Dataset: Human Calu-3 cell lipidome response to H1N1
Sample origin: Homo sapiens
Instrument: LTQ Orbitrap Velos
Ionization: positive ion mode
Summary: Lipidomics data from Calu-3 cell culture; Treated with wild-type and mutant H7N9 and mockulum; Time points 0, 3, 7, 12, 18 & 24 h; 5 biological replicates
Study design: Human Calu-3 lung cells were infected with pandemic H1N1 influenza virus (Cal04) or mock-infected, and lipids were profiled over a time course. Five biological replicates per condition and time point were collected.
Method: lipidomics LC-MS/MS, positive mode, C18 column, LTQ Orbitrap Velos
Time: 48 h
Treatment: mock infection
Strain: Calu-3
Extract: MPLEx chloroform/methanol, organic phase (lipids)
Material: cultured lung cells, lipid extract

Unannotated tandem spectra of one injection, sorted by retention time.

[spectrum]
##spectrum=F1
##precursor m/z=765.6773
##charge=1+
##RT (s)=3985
269.333 (2)
343.024 (4)
345.232 (7)
415.288 (3)
427.853 (5)
455.834 (3)
479.352 (6)
481.219 (3)
499.168 (3)
593.586 (4)
617.803 (3)
619.737 (100)
620.758 (20)
621.437 (4)
635.884 (3)
641.704 (90)
642.799 (8)
667.467 (9)
668.627 (4)
709.654 (4)
721.555 (3)
751.961 (4)

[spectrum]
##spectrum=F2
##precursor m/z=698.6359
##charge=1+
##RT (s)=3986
297.295 (25)
299.319 (8)
311.301 (21)
325.404 (39)
326.327 (9)
327.262 (7)
369.421 (7)
412.503 (18)
413.484 (22)
441.536 (40)
453.503 (10)
481.524 (22)
511.463 (7)
581.701 (6)
638.490 (6)
640.636 (6)
642.549 (10)
655.046 (6)
663.770 (8)
667.913 (9)
679.626 (15)
680.685 (100)

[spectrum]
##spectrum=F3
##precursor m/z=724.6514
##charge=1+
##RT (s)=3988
91.053 (15)
93.069 (14)
95.084 (30)
105.069 (15)
107.084 (15)
109.100 (11)
119.084 (22)
120.964 (13)
121.100 (14)
129.053 (17)
131.084 (12)
133.100 (15)
135.115 (9)
147.115 (10)
157.099 (8)
164.005 (10)
184.071 (17)
185.075 (8)
203.176 (24)
266.281 (27)
361.269 (100)
364.256 (43)

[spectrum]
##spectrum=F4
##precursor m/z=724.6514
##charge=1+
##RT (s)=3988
311.381 (7)
361.349 (35)
364.261 (100)
365.195 (4)
386.335 (5)
387.340 (2)
440.776 (2)
459.086 (3)
552.776 (3)
583.616 (3)
600.649 (4)
626.565 (2)
627.519 (3)
664.541 (5)
666.498 (22)
667.469 (5)
680.598 (4)
681.578 (31)
682.666 (10)
689.606 (2)
706.565 (38)
707.648 (17)

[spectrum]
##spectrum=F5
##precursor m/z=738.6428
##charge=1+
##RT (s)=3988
95.084 (29)
96.088 (10)
97.100 (15)
109.100 (32)
121.100 (18)
123.115 (12)
127.110 (33)
128.114 (11)
135.115 (15)
146.980 (16)
184.070 (17)
237.218 (15)
238.223 (16)
266.253 (14)
437.357 (36)
438.360 (97)
439.362 (77)
465.388 (29)
466.391 (74)
467.393 (83)
576.499 (51)
577.501 (100)

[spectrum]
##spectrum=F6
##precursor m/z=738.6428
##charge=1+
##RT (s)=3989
426.462 (3)
437.387 (29)
438.395 (62)
439.400 (59)
440.399 (6)
441.496 (3)
464.373 (3)
465.431 (22)
466.423 (56)
467.452 (56)
493.524 (3)
537.645 (5)
538.662 (5)
548.532 (2)
549.541 (4)
575.768 (8)
576.592 (43)
577.572 (100)
679.670 (2)
703.707 (3)
720.648 (7)
721.683 (39)

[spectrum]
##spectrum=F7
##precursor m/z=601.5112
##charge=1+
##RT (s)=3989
93.069 (16)
95.084 (68)
97.100 (21)
107.084 (16)
109.100 (45)
111.116 (11)
119.084 (7)
121.100 (34)
123.115 (26)
133.100 (11)
135.115 (30)
137.131 (11)
147.115 (8)
149.130 (17)
151.146 (7)
161.130 (9)
163.146 (11)
175.146 (8)
247.239 (10)
263.233 (19)
265.249 (24)
601.511 (100)

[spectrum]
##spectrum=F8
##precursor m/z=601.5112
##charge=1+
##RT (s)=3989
133.074 (10)
135.122 (22)
147.045 (9)
149.177 (14)
151.133 (10)
161.069 (8)
163.070 (14)
175.096 (10)
177.143 (9)
199.164 (8)
245.279 (22)
247.311 (15)
263.295 (63)
265.121 (100)
266.122 (8)
301.223 (15)
319.281 (93)
321.291 (32)
323.248 (8)
509.537 (15)
527.573 (30)
545.542 (13)

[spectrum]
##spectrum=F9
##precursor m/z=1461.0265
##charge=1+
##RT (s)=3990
601.641 (94)
602.755 (31)
726.349 (25)
745.550 (29)
764.513 (34)
853.666 (49)
859.500 (71)
860.436 (89)
861.289 (66)
872.397 (45)
875.529 (55)
884.701 (57)
885.492 (94)
886.479 (100)
945.779 (25)
1099.951 (38)
1265.884 (42)
1402.618 (55)
1439.242 (27)
1442.198 (86)
1443.277 (68)
1459.253 (25)

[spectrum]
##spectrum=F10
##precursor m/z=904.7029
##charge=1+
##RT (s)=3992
184.027 (100)
418.465 (7)
454.528 (7)
466.439 (10)
476.523 (10)
540.604 (10)
556.624 (11)
592.541 (26)
623.212 (15)
651.851 (9)
677.899 (7)
721.780 (11)
763.749 (18)
807.799 (8)
832.537 (10)
845.814 (14)
846.546 (11)
861.700 (11)
863.060 (10)
875.980 (11)
886.635 (26)
887.431 (8)

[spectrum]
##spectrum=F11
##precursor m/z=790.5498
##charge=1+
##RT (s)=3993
183.940 (100)
185.129 (13)
186.208 (8)
311.104 (5)
440.500 (7)
451.400 (8)
454.661 (9)
523.514 (6)
534.634 (6)
590.608 (6)
605.595 (83)
607.040 (5)
649.844 (21)
663.424 (6)
678.745 (12)
682.605 (11)
731.815 (13)
745.858 (6)
772.358 (12)
773.415 (13)
774.274 (9)
775.670 (11)

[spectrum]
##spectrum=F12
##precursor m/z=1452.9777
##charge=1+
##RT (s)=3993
93.069 (4)
95.084 (14)
97.100 (6)
107.084 (4)
109.100 (7)
111.115 (3)
121.100 (8)
123.115 (3)
135.115 (10)
149.130 (4)
176.990 (9)
195.000 (7)
237.217 (2)
247.239 (2)
256.955 (19)
265.249 (7)
274.965 (100)
275.969 (4)
575.496 (11)
576.500 (8)
603.524 (8)
604.529 (6)

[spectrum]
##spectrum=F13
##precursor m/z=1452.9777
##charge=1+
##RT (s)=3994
575.571 (30)
576.645 (18)
577.629 (4)
578.600 (3)
601.622 (4)
602.635 (4)
603.585 (34)
604.585 (18)
831.611 (3)
832.555 (1)
848.522 (2)
849.522 (98)
850.522 (47)
851.535 (16)
852.550 (5)
859.584 (5)
860.603 (3)
875.603 (13)
876.622 (11)
877.553 (100)
878.568 (52)

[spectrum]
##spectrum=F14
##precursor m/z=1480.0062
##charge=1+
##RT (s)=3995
601.515 (26)
602.574 (38)
603.620 (32)
604.606 (32)
605.611 (11)
849.785 (2)
851.592 (1)
857.622 (5)
858.648 (5)
859.590 (5)
860.672 (4)
861.550 (1)
873.734 (2)
875.500 (61)
876.610 (91)
877.521 (100)
878.547 (95)
879.617 (28)
1214.779 (3)
1273.833 (1)
1461.156 (2)
1462.162 (1)

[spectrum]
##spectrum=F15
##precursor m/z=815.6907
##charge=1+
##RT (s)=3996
184.011 (100)
185.152 (5)
532.885 (1)
560.301 (2)
561.470 (1)
756.800 (1)
797.687 (24)
798.519 (1)

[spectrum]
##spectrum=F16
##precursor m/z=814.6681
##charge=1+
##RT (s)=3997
184.119 (100)
296.230 (5)
382.315 (5)
458.369 (7)
501.543 (5)
503.056 (15)
504.527 (8)
545.772 (9)
556.476 (17)
560.495 (29)
563.360 (6)
587.456 (8)
629.638 (13)
631.635 (11)
674.035 (5)
700.730 (7)
754.708 (9)
755.739 (15)
786.724 (6)
794.670 (13)
795.727 (7)
797.077 (69)

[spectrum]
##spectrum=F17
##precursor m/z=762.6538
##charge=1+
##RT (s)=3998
95.084 (10)
97.100 (3)
107.084 (2)
109.100 (10)
121.100 (6)
123.115 (5)
124.998 (3)
127.110 (11)
135.115 (6)
137.131 (3)
149.130 (3)
163.146 (2)
184.071 (100)
185.074 (14)
186.075 (6)
263.234 (6)
265.249 (6)
463.372 (34)
465.388 (33)
491.403 (8)
573.480 (3)
601.511 (26)

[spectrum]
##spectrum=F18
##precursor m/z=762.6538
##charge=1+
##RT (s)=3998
184.032 (100)
185.100 (12)
339.664 (21)
343.101 (12)
360.838 (14)
395.131 (26)
441.513 (9)
477.011 (10)
506.838 (8)
510.201 (27)
545.509 (15)
565.416 (16)
566.833 (21)
617.594 (32)
638.495 (31)
639.600 (11)
646.177 (9)
706.943 (7)
707.619 (21)
721.529 (8)
743.689 (9)
750.347 (18)

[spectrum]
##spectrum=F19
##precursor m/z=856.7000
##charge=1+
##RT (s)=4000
184.067 (100)
185.061 (23)
281.234 (5)
425.277 (8)
574.651 (10)
593.638 (8)
599.674 (8)
600.604 (19)
605.629 (5)
618.790 (9)
625.503 (6)
724.898 (5)
732.815 (7)
783.729 (5)
800.956 (10)
813.571 (5)
814.489 (6)
819.986 (10)
837.904 (10)
838.732 (40)
839.769 (8)
849.307 (5)

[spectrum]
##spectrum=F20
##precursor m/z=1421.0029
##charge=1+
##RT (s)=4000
545.447 (55)
626.508 (28)
874.575 (100)
1361.435 (44)
1402.258 (64)
1403.439 (98)

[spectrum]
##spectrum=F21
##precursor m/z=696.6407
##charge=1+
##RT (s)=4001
95.084 (6)
97.100 (5)
109.100 (4)
111.117 (5)
133.085 (6)
137.838 (4)
267.929 (4)
294.311 (10)
297.279 (4)
311.291 (100)
312.321 (23)
313.270 (15)
423.377 (11)
432.267 (4)
507.290 (4)
565.676 (4)
577.876 (4)
660.659 (4)
678.665 (55)
689.612 (4)
691.923 (4)
696.641 (8)

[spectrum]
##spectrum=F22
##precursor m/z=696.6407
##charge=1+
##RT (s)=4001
293.327 (1)
297.368 (1)
309.326 (1)
311.276 (43)
312.315 (5)
313.336 (12)
341.379 (3)
377.255 (1)
395.401 (2)
423.347 (19)
425.350 (1)
584.609 (1)
596.384 (1)
598.702 (3)
621.243 (1)
626.547 (2)
636.667 (1)
654.569 (1)
661.644 (17)
678.704 (100)
679.566 (38)
680.752 (2)

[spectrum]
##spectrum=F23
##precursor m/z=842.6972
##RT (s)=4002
183.980 (100)
195.188 (4)
419.967 (4)
462.392 (5)
464.355 (12)
503.141 (10)
544.356 (8)
545.551 (5)
586.452 (7)
600.405 (8)
706.431 (5)
719.727 (5)
740.890 (6)
769.813 (4)
782.399 (17)
783.815 (8)
785.988 (11)
786.959 (4)
794.903 (6)
815.238 (15)
824.817 (36)
825.656 (6)

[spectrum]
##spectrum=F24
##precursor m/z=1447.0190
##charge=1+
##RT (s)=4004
777.068 (9)
801.436 (38)
871.367 (49)
873.696 (73)
1378.298 (50)
1397.551 (100)

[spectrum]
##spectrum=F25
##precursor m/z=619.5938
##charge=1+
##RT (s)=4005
93.069 (3)
95.084 (33)
97.100 (100)
107.084 (3)
109.100 (21)
111.115 (42)
121.100 (8)
123.115 (12)
125.131 (7)
135.115 (6)
137.131 (4)
149.131 (3)
151.146 (2)
163.146 (1)
165.161 (1)
239.232 (2)
257.244 (1)
297.275 (4)
303.301 (1)
316.893 (5)
321.311 (2)
619.599 (1)

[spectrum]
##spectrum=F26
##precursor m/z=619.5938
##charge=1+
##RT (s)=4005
135.029 (4)
137.059 (4)
149.091 (4)
151.146 (4)
165.174 (3)
177.198 (3)
191.243 (3)
205.178 (3)
219.246 (4)
225.262 (5)
233.262 (5)
247.235 (5)
263.254 (6)
275.226 (3)
281.221 (15)
297.242 (8)
321.385 (4)
345.368 (53)
363.362 (100)
377.417 (4)
379.447 (5)
601.483 (3)

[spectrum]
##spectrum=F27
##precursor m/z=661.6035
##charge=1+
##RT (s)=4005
93.069 (2)
95.084 (36)
97.100 (25)
107.084 (2)
109.100 (29)
111.115 (12)
121.100 (5)
123.115 (18)
125.131 (4)
135.115 (6)
137.131 (7)
149.130 (4)
151.146 (3)
163.146 (1)
177.161 (1)
221.223 (2)
239.233 (9)
303.300 (1)
321.311 (3)
331.332 (5)
349.342 (15)
661.603 (100)

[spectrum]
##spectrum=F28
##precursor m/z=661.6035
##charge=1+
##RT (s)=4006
221.259 (3)
239.218 (14)
247.234 (4)
265.166 (20)
267.256 (6)
293.319 (5)
303.329 (6)
305.365 (4)
321.290 (26)
322.279 (4)
323.344 (5)
331.341 (24)
349.344 (100)
359.386 (3)
377.311 (16)
387.324 (4)
405.386 (44)
569.694 (6)
587.679 (19)
605.452 (6)
642.726 (3)
643.694 (17)

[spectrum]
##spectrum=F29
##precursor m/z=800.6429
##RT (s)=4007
184.082 (100)
410.735 (6)
516.547 (3)
532.635 (7)
547.478 (2)
548.457 (24)
560.489 (3)
582.620 (3)
602.509 (4)
617.809 (5)
618.757 (5)
702.491 (4)
726.251 (11)
740.602 (4)
742.213 (2)
769.473 (4)
782.988 (10)
794.737 (3)

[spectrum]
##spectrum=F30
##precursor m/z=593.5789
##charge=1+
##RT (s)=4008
95.084 (74)
97.100 (52)
99.116 (27)
109.100 (54)
111.115 (23)
113.131 (16)
123.115 (35)
125.131 (8)
127.146 (7)
137.131 (14)
141.162 (5)
151.146 (10)
221.223 (6)
239.234 (32)
257.244 (15)
297.275 (27)
309.322 (12)
310.306 (51)
327.332 (16)
353.338 (14)
432.949 (5)
593.578 (100)
